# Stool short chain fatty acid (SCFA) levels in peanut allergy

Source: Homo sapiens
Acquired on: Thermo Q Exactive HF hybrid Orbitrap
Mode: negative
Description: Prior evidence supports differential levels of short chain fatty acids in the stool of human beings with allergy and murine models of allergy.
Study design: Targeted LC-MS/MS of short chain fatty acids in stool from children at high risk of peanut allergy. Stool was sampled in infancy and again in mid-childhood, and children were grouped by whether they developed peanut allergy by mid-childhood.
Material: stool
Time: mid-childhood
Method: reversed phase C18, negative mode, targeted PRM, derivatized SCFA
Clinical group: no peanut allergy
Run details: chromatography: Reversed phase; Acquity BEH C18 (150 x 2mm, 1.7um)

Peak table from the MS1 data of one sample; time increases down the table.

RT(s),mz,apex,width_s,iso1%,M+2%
565,162.0664,2.2e5,2,-,-
565,196.9713,2.1e5,2,-,-
565,166.0613,1.7e5,2,-,-
565,165.0773,1.3e5,5,-,-
565,275.0114,1.1e5,2,-,-
565,196.0722,8.8e4,5,-,-
566,236.1039,6.5e5,5,11,-
567,190.9278,2.1e5,15,-,-
567,205.9368,7.0e4,3,-,-
568,205.8392,1.0e5,12,-,-
571,331.0799,1.6e5,5,16,-
574,300.0991,9.1e4,4,-,-
575,427.1009,8.1e4,5,-,-
576,180.9228,8.5e4,6,-,-
576,336.0137,1.6e5,6,-,-
577,216.0887,1.9e5,2,-,-
577,201.0777,1.3e5,2,-,-
577,225.1434,1.7e5,5,-,-
577,337.0905,1.3e5,5,-,-
577,353.1035,1.1e5,5,-,-
577,452.0331,8.2e4,5,-,-
577,297.1283,7.1e4,5,-,-
578,239.1226,8.2e7,5,12,-
578,275.0997,7.5e6,5,11,32
578,240.1201,8.2e5,5,9,7
578,479.2532,7.7e5,3,23,-
578,302.1186,7.0e5,5,13,-
578,223.1277,6.1e5,5,13,-
578,307.1104,4.6e5,5,13,-
578,285.1284,2.8e5,5,19,-
578,353.1159,1.5e5,5,15,-
578,338.0116,1.2e5,4,-,-
578,221.8003,9.8e4,11,-,-
578,341.0480,7.7e4,5,-,-
578,276.0967,6.9e4,4,-,-
578,337.0999,9.7e4,5,-,-
579,323.1553,1.1e5,5,22,-
579,384.0456,1.1e5,5,-,-
579,238.1169,3.5e5,5,-,-
579,177.0773,2.6e5,2,-,-
579,241.1225,7.3e4,2,-,-
579,163.0616,7.7e5,3,8,-
579,175.0617,4.9e5,3,-,-
579,202.0729,2.9e5,3,-,-
579,161.0460,2.7e5,3,-,-
579,162.0664,2.6e5,2,-,-
579,178.0614,2.3e5,2,-,-
579,216.0887,2.3e5,3,-,-
579,179.0567,2.2e5,3,-,-
579,214.0731,2.1e5,3,-,-
579,173.0461,2.1e5,3,-,-
579,166.0613,2.0e5,3,-,-
579,193.0725,1.9e5,3,-,-
579,205.0726,1.8e5,3,13,-
579,229.0842,1.3e5,3,-,-
579,213.0891,1.3e5,3,-,-
579,196.0722,1.3e5,3,-,-
579,199.0733,1.1e5,2,-,-
579,176.0570,1.1e5,2,-,-
579,196.0623,1.1e5,3,-,-
579,203.0570,1.1e5,5,-,-
579,203.0933,1.1e5,3,-,-
579,151.0615,1.1e5,3,-,-
579,176.0458,1.0e5,3,-,-
579,237.0894,1.0e5,2,-,-
579,230.1044,9.9e4,3,-,-
579,218.0680,9.3e4,9,-,-
579,162.0776,9.3e4,3,-,-
579,211.0735,8.9e4,3,-,-
579,188.0935,8.6e4,2,-,-
579,234.0997,8.1e4,3,-,-
579,178.0727,7.8e4,4,-,-
579,262.0948,7.7e4,3,-,-
579,253.0844,7.7e4,2,-,-
579,165.0409,7.4e4,3,-,-
579,158.0351,7.4e4,6,-,-
579,185.0461,7.2e4,4,-,-
579,164.0569,6.9e4,3,-,-
579,258.0994,6.7e4,6,-,-
579,215.0934,6.4e4,5,-,-
579,150.0663,6.4e4,4,-,-
580,239.0582,4.6e5,2,-,-
580,239.1890,4.4e5,3,11,-
580,187.0619,3.1e5,3,9,-
580,172.0621,2.8e5,3,-,-
580,191.0569,2.7e5,3,10,-
580,152.0455,2.3e5,3,-,-
580,198.0780,2.3e5,3,-,-
580,190.0728,2.0e5,3,-,-
580,201.0777,1.9e5,3,-,-
580,184.0622,1.8e5,3,-,-
580,204.0886,1.6e5,3,-,-
580,158.0463,1.6e5,3,-,-
580,174.0665,1.5e5,2,-,-
580,169.0512,1.3e5,3,-,-
580,220.0837,1.2e5,3,-,-
580,259.0947,1.1e5,5,-,-
580,155.0354,1.1e5,4,-,-
580,199.0620,1.0e5,3,-,-
580,267.1000,1.0e5,3,-,-
